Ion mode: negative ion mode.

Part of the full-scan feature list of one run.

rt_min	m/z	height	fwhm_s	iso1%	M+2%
6.97	246.929	1.1e1	12	-	-
6.97	103.923	1.0e1	8	-	-
6.97	202.888	7.1e0	11	-	-
6.97	177.862	5.1e0	5	-	-
6.99	142.895	1.6e1	16	-	-
6.99	270.865	1.2e1	10	-	-
6.99	304.787	1.2e1	10	-	-
6.99	176.852	9.4e0	7	-	-
7.02	248.936	2.0e1	14	-	-
7.02	302.782	1.1e1	9	-	-
7.02	112.987	1.0e1	8	-	-
7.04	250.941	1.6e1	10	-	-
7.06	163.882	7.1e0	12	-	-
7.06	363.719	6.1e0	7	-	-
7.07	214.828	6.0e0	6	-	-
7.07	420.792	3.0e0	10	-	-
7.09	137.010	1.2e1	17	-	-
7.13	104.925	6.1e0	6	-	-
7.14	919.168	6.1e0	8	-	-
7.14	917.146	6.1e0	6	-	-
7.14	492.100	3.0e0	7	-	-
7.16	143.898	1.8e1	19	-	-
7.16	102.949	1.4e1	13	-	-
7.16	177.859	6.6e0	9	-	-
7.18	709.231	1.2e1	8	-	-
7.18	117.930	1.0e1	22	-	-
7.19	115.920	2.2e1	21	-	-
7.19	140.898	1.4e1	49	-	-
7.19	306.785	1.0e1	13	-	-
7.19	146.935	9.9e0	13	-	-
7.19	256.821	9.1e0	8	-	-
7.19	145.894	8.1e0	5	-	-
7.21	201.891	6.1e0	7	-	-
7.21	866.142	4.1e0	10	-	-
7.23	742.233	1.5e1	11	-	-
7.23	174.860	1.0e1	14	-	-
7.24	142.891	1.6e1	5	-	-
7.24	246.934	1.5e1	7	-	-
7.24	429.796	7.1e0	11	-	-
7.24	299.786	7.0e0	12	-	-
7.24	723.209	5.1e0	9	-	-
7.26	146.940	1.1e1	9	-	-
7.26	307.783	1.0e1	9	-	-
7.26	598.273	8.1e0	5	-	-
7.26	104.929	7.1e0	9	-	-
7.28	773.238	1.3e1	5	-	-
7.28	174.863	1.2e1	6	-	-
7.28	112.984	6.1e0	6	-	-
7.30	240.862	7.1e0	11	-	-
7.31	178.850	1.3e1	14	-	-
7.31	479.248	5.1e0	10	-	-
7.33	304.778	1.2e1	7	-	-
7.33	137.007	1.0e1	12	-	-
7.35	200.892	1.7e1	11	-	-
7.35	202.892	1.0e1	11	-	-
7.35	217.826	7.1e0	10	-	-
7.36	533.146	7.1e0	8	-	-
7.38	221.844	8.1e0	11	-	-
7.41	668.105	8.1e0	7	-	-
7.41	605.622	3.0e0	8	-	-
7.41	292.790	2.3e0	6	-	-
7.43	522.249	2.2e1	14	-	-
7.43	102.942	1.3e1	6	-	-
7.43	143.902	1.3e1	9	-	-
7.43	539.262	1.0e1	7	-	-
7.43	117.929	9.1e0	9	-	-
7.43	154.946	5.1e0	10	-	-
7.45	250.942	2.0e1	14	-	-
7.45	178.845	1.8e1	6	-	-
7.45	711.223	1.3e1	7	-	-
7.45	137.002	9.1e0	4	-	-
7.45	101.970	6.5e0	6	-	-
7.47	494.264	1.7e1	10	-	-
7.47	244.860	1.1e1	12	-	-
7.48	145.898	1.7e1	12	-	-
7.48	684.113	5.1e0	5	-	-
7.50	148.899	1.7e1	29	-	-
7.50	143.897	1.5e1	7	-	-
7.50	308.791	7.7e0	10	-	-
7.50	742.255	7.1e0	8	-	-
7.52	188.884	8.1e0	11	-	-
7.52	177.889	3.0e0	7	-	-
7.53	100.935	1.0e1	11	-	-
7.53	308.781	9.7e0	18	-	-
7.55	329.229	8.1e0	10	-	-
7.55	218.828	6.1e0	9	-	-
7.57	248.942	1.7e1	19	-	-
7.57	175.858	4.1e0	9	-	-
7.62	190.886	1.1e1	21	-	-
7.62	238.868	5.1e0	11	-	-
7.62	309.788	3.0e0	9	-	-
7.64	137.003	1.0e1	8	-	-
7.64	178.847	1.0e1	8	-	-
7.64	401.806	6.5e0	8	-	-
7.65	262.817	1.6e1	4	-	-
7.65	264.813	7.6e0	13	-	-
7.65	134.891	6.1e0	13	-	-
7.67	103.920	8.2e0	14	-	-
7.67	239.812	4.1e0	9	-	-
7.67	366.720	4.1e0	11	-	-
7.70	245.853	9.1e0	8	-	-
7.70	218.827	5.9e0	8	-	-
7.72	240.864	1.1e1	6	-	-
7.72	316.755	9.1e0	6	-	-
7.74	102.945	1.5e1	10	-	-
7.74	142.893	1.2e1	14	-	-
7.75	304.789	1.1e1	12	-	-
7.75	101.966	7.1e0	7	-	-
7.77	100.931	1.5e1	10	-	-
7.81	171.138	1.0e1	8	-	-
7.81	166.886	5.2e0	13	-	-
7.82	146.931	6.5e0	6	-	-
7.82	172.861	3.7e0	7	-	-
7.84	200.890	2.3e1	15	-	-
7.84	246.936	8.1e0	6	-	-
7.84	101.971	7.1e0	9	-	-
7.86	180.850	1.1e1	9	-	-
7.86	247.937	7.1e0	13	-	-
7.86	112.985	6.1e0	13	-	-
7.86	319.748	5.1e0	12	-	-
7.86	437.109	5.1e0	7	-	-
7.87	143.899	1.9e1	11	-	-
7.87	308.782	1.2e1	5	-	-
7.89	190.887	1.1e1	12	-	-
7.89	136.892	9.1e0	4	-	-
7.89	344.853	7.1e0	7	-	-
7.91	137.008	1.3e1	18	-	-
7.91	435.112	1.0e1	16	-	-
7.92	401.803	9.0e0	20	-	-
7.96	259.823	1.1e1	6	-	-
7.96	148.901	1.1e1	7	-	-
7.96	248.857	7.1e0	12	-	-
7.98	139.112	7.1e0	9	-	-
7.99	176.847	1.3e1	16	-	-
7.99	322.753	5.1e0	6	-	-
8.01	100.936	1.1e1	9	-	-
8.01	118.925	1.0e1	11	-	-
8.01	246.932	9.1e0	7	-	-
8.01	238.857	7.1e0	10	-	-
8.01	154.944	6.1e0	19	-	-
8.01	258.818	6.1e0	4	-	-
8.04	178.847	1.7e1	16	-	-
8.06	260.815	8.1e0	8	-	-
8.06	117.924	7.5e0	7	-	-
8.08	103.922	5.1e0	8	-	-
8.11	565.277	1.6e1	14	-	-
8.11	180.844	9.6e0	8	-	-
8.11	134.895	7.1e0	8	-	-
8.13	112.985	9.1e0	6	-	-
8.15	115.920	2.5e1	50	-	-
8.15	174.862	1.0e1	6	-	-
8.15	142.944	3.0e0	8	-	-
8.18	154.952	4.1e0	6	-	-
8.20	176.852	1.0e1	5	-	-
8.25	302.783	1.3e1	11	-	-
8.26	148.903	1.7e1	14	-	-
8.26	198.893	4.1e0	13	-	-
8.28	136.895	7.1e0	8	-	-
8.30	200.893	1.8e1	11	-	-
8.30	256.817	6.8e0	15	-	-
8.30	188.880	5.9e0	9	-	-
8.33	304.783	9.2e0	14	-	-
8.35	143.897	1.8e1	38	-	-
8.35	215.162	8.1e0	8	-	-
8.35	300.789	6.1e0	7	-	-
8.37	246.929	1.2e1	9	-	-
8.37	308.789	8.1e0	8	-	-
8.37	103.920	4.1e0	6	-	-
8.38	496.715	6.1e0	12	-	-
8.40	259.825	1.3e1	5	-	-
8.42	134.892	7.5e0	5	-	-
8.43	222.833	5.1e0	8	-	-
8.43	101.932	3.0e0	5	-	-
8.45	117.927	1.5e1	16	-	-
8.45	146.942	1.3e1	15	-	-
8.47	264.815	9.1e0	10	-	-
8.47	169.042	8.1e0	3	-	-
8.47	361.720	7.1e0	8	-	-
8.49	144.899	2.4e1	5	-	-
8.49	101.968	9.1e0	19	-	-
8.52	190.889	9.1e0	6	-	-
8.52	250.938	8.1e0	7	-	-
8.54	200.896	2.2e1	5	-	-
8.54	305.795	1.0e1	9	-	-
8.55	100.931	2.2e1	15	-	-
8.55	140.895	1.1e1	8	-	-
8.59	140.901	1.8e1	21	-	-
8.59	142.901	1.1e1	8	-	-
8.59	125.931	4.1e0	8	-	-
8.60	115.922	2.1e1	8	-	-
8.60	262.814	1.1e1	18	-	-
8.62	201.149	5.1e0	6	-	-
8.64	201.889	6.6e0	11	-	-
8.66	112.985	9.1e0	21	-	-
8.66	172.862	6.7e0	6	-	-
8.67	304.777	1.3e1	8	-	-
8.67	260.814	1.3e1	9	-	-
8.69	178.843	1.6e1	11	-	-
8.69	319.755	3.5e0	6	-	-
8.71	248.934	1.3e1	7	-	-
8.71	103.922	8.4e0	15	-	-
8.72	302.784	8.9e0	19	-	-
8.74	104.927	4.1e0	12	-	-
8.74	190.933	4.1e0	9	-	-
8.76	180.842	8.1e0	25	-	-
8.77	140.898	1.9e1	14	-	-
8.77	244.860	1.0e1	6	-	-
8.79	246.855	1.1e1	6	-	-
8.79	242.857	1.0e1	11	-	-
8.81	103.919	7.4e0	10	-	-
8.81	154.948	5.1e0	5	-	-
8.81	247.938	4.1e0	9	-	-
8.83	117.926	1.5e1	11	-	-
8.83	190.887	1.3e1	10	-	-
8.83	176.847	1.2e1	6	-	-
8.84	142.896	1.3e1	14	-	-
8.84	248.938	1.1e1	8	-	-
8.88	146.938	1.2e1	10	-	-
8.88	137.006	9.9e0	11	-	-
8.88	134.895	8.1e0	7	-	-
8.89	270.860	1.0e1	13	-	-
8.89	201.884	7.1e0	5	-	-
8.91	246.935	9.7e0	10	-	-
8.93	244.855	9.1e0	5	-	-
8.93	187.888	7.5e0	9	-	-
8.96	344.855	1.2e1	5	-	-
8.98	368.978	6.1e0	10	-	-
8.98	129.935	5.1e0	10	-	-
9.00	145.897	1.2e1	10	-	-
9.00	100.935	8.1e0	6	-	-
9.01	174.863	1.5e1	19	-	-
9.01	148.899	1.5e1	21	-	-
9.01	134.893	1.2e1	14	-	-
9.01	188.891	4.1e0	5	-	-
9.03	250.942	1.0e1	9	-	-
9.03	146.934	1.0e1	7	-	-
9.03	163.897	5.1e0	7	-	-
9.03	167.877	4.1e0	6	-	-
9.05	178.845	1.5e1	10	-	-
9.05	244.851	1.2e1	6	-	-
9.05	248.937	1.1e1	7	-	-
9.05	258.826	8.1e0	13	-	-
9.05	784.944	6.1e0	9	-	-
9.06	190.887	1.2e1	11	-	-
9.08	304.798	1.2e1	9	-	-
9.08	112.983	6.1e0	20	-	-
9.10	639.012	4.1e0	5	-	-
9.13	143.897	1.6e1	18	-	-
9.13	246.860	1.1e1	8	-	-
9.13	101.970	7.1e0	16	-	-
9.15	176.845	1.0e1	10	-	-
9.17	635.011	1.8e1	6	-	-
9.18	202.891	8.6e0	8	-	-
9.20	526.075	6.1e0	11	-	-
9.20	167.871	5.1e0	7	-	-
9.25	262.816	9.1e0	20	-	-
9.27	100.933	2.1e1	7	-	-
9.27	102.942	1.7e1	11	-	-
9.27	117.926	1.5e1	16	-	-
9.27	401.798	8.1e0	7	-	-
9.27	200.846	3.0e0	8	-	-
9.27	129.937	3.0e0	8	-	-
9.29	174.864	1.5e1	27	-	-
9.29	114.936	9.1e0	19	-	-
9.29	102.960	6.5e0	5	-	-
9.30	102.937	1.9e1	7	-	-
9.30	236.102	9.1e0	6	-	-
9.32	218.824	8.1e0	9	-	-
9.34	104.926	5.1e0	7	-	-
9.35	168.994	4.1e0	9	-	-
9.37	101.966	8.0e0	35	-	-
9.39	137.007	1.6e1	9	-	-
9.39	143.897	1.5e1	5	-	-
9.39	190.889	9.1e0	9	-	-
9.40	306.785	6.1e0	8	-	-
9.42	542.736	3.0e0	12	-	-
9.44	180.847	1.1e1	10	-	-
9.45	112.986	9.1e0	10	-	-
9.45	308.787	7.5e0	12	-	-
9.45	401.806	4.1e0	6	-	-
9.49	125.925	4.1e0	8	-	-
9.51	143.896	1.4e1	21	-	-
9.51	340.846	6.1e0	9	-	-
9.52	368.973	1.7e1	13	-	-
9.54	260.820	1.3e1	17	-	-
9.56	190.889	1.6e1	8	-	-
9.56	163.885	6.1e0	16	-	-
9.59	100.933	2.0e1	22	-	-
9.59	117.927	1.9e1	16	-	-
9.61	184.890	8.1e0	13	-	-
9.63	148.903	1.1e1	8	-	-
9.64	145.897	1.6e1	8	-	-
9.64	262.814	1.3e1	8	-	-
9.64	117.924	1.2e1	11	-	-
9.64	497.691	3.0e0	7	-	-
9.66	140.897	1.3e1	8	-	-
9.66	188.882	8.1e0	10	-	-
9.66	192.890	6.1e0	9	-	-
9.66	125.928	4.1e0	8	-	-
9.68	168.985	9.1e0	6	-	-
9.68	166.883	5.1e0	11	-	-
9.69	137.009	1.0e1	29	-	-
9.69	187.892	8.1e0	10	-	-
9.71	102.952	1.1e1	7	-	-
9.73	142.887	1.6e1	21	-	-
9.73	271.858	4.1e0	11	-	-
9.74	117.928	1.4e1	24	-	-
9.74	112.984	7.1e0	8	-	-
9.74	330.827	3.0e0	10	-	-
9.76	167.969	6.7e0	5	-	-
9.76	494.729	5.1e0	14	-	-
9.80	176.858	1.5e1	12	-	-
9.80	198.894	5.1e0	5	-	-
9.81	401.797	6.1e0	10	-	-
9.83	103.921	6.1e0	17	-	-
9.88	143.899	1.4e1	12	-	-
9.90	474.074	8.8e0	10	-	-
9.90	136.898	7.1e0	7	-	-
9.90	104.928	6.1e0	6	-	-
9.91	270.863	1.0e1	10	-	-
9.91	446.718	3.0e0	10	-	-
9.93	101.967	8.1e0	17	-	-
9.95	248.932	9.1e0	7	-	-
9.95	240.863	8.1e0	12	-	-
9.97	146.896	2.1e1	13	-	-
9.97	118.924	1.0e1	8	-	-
9.97	245.812	7.1e0	8	-	-
9.97	199.847	6.1e0	13	-	-
9.98	100.931	2.1e1	36	-	-
9.98	102.933	8.1e0	19	-	-
10.00	183.008	5.1e0	8	-	-
10.02	485.268	8.9e0	13	-	-
10.03	112.987	1.0e1	16	-	-
10.03	244.858	9.1e0	7	-	-
10.05	164.891	2.4e1	14	-	-
10.05	112.984	1.0e1	12	-	-
10.05	250.940	7.1e0	8	-	-
10.05	246.936	4.1e0	11	-	-
10.05	232.809	4.1e0	8	-	-
10.08	174.862	2.0e1	29	-	-
10.08	243.865	5.1e0	7	-	-
10.10	176.852	1.6e1	16	-	-
10.14	118.924	1.1e1	17	-	-
10.15	158.889	1.8e1	11	-	-
10.15	137.007	1.7e1	22	-	-
10.15	143.895	1.5e1	24	-	-
10.15	148.899	1.2e1	17	-	-
10.15	146.939	1.0e1	15	-	-
10.15	190.885	9.1e0	12	-	-
10.17	240.867	9.6e0	8	-	-
10.17	202.889	7.6e0	11	-	-
10.17	298.800	4.1e0	8	-	-
10.19	125.929	6.1e0	6	-	-
10.19	265.148	5.1e0	10	-	-
10.20	244.857	1.2e1	7	-	-
10.27	114.934	7.1e0	10	-	-
10.29	117.926	1.5e1	13	-	-
10.31	675.350	2.0e1	11	-	-
10.31	176.847	1.3e1	21	-	-
10.31	318.747	4.6e0	10	-	-
10.32	174.860	1.6e1	22	-	-
10.32	302.791	5.1e0	9	-	-
10.34	136.892	8.4e0	26	-	-
10.34	167.970	7.1e0	7	-	-
10.34	148.903	7.1e0	13	-	-
10.36	161.893	2.4e1	51	-	-
10.36	201.889	7.1e0	15	-	-
10.37	721.373	1.3e1	6	-	-
10.37	101.967	8.1e0	9	-	-
10.39	134.895	1.3e1	7	-	-
10.39	112.984	1.1e1	8	-	-
10.39	192.884	5.1e0	7	-	-
10.41	125.875	5.1e0	11	-	-
10.42	154.947	8.1e0	11	-	-
10.44	117.929	1.6e1	8	-	-
10.44	125.926	6.1e0	17	-	-
10.44	299.779	4.1e0	11	-	-
10.46	144.922	8.1e0	16	-	-
10.46	104.929	4.1e0	9	-	-
10.48	177.861	5.1e0	8	-	-
10.49	563.321	2.2e1	9	-	-
10.51	518.251	1.8e1	10	-	-
10.51	249.148	1.3e1	11	-	-
10.51	137.011	1.3e1	8	-	-
10.51	202.894	1.1e1	5	-	-
10.51	101.963	7.1e0	9	-	-
10.51	178.890	5.1e0	12	-	-
10.53	189.856	6.1e0	7	-	-
10.53	182.859	5.1e0	8	-	-
10.53	263.811	4.1e0	6	-	-
10.54	519.272	1.5e1	19	-	-
10.54	270.862	1.2e1	8	-	-
10.54	240.855	1.0e1	6	-	-
10.54	305.784	5.1e0	5	-	-
10.56	118.928	9.5e0	26	-	-
10.58	146.944	7.3e0	8	-	-
10.58	339.196	6.1e0	6	-	-
10.58	167.874	4.1e0	7	-	-
10.61	176.849	1.8e1	8	-	-
10.61	262.814	1.2e1	5	-	-
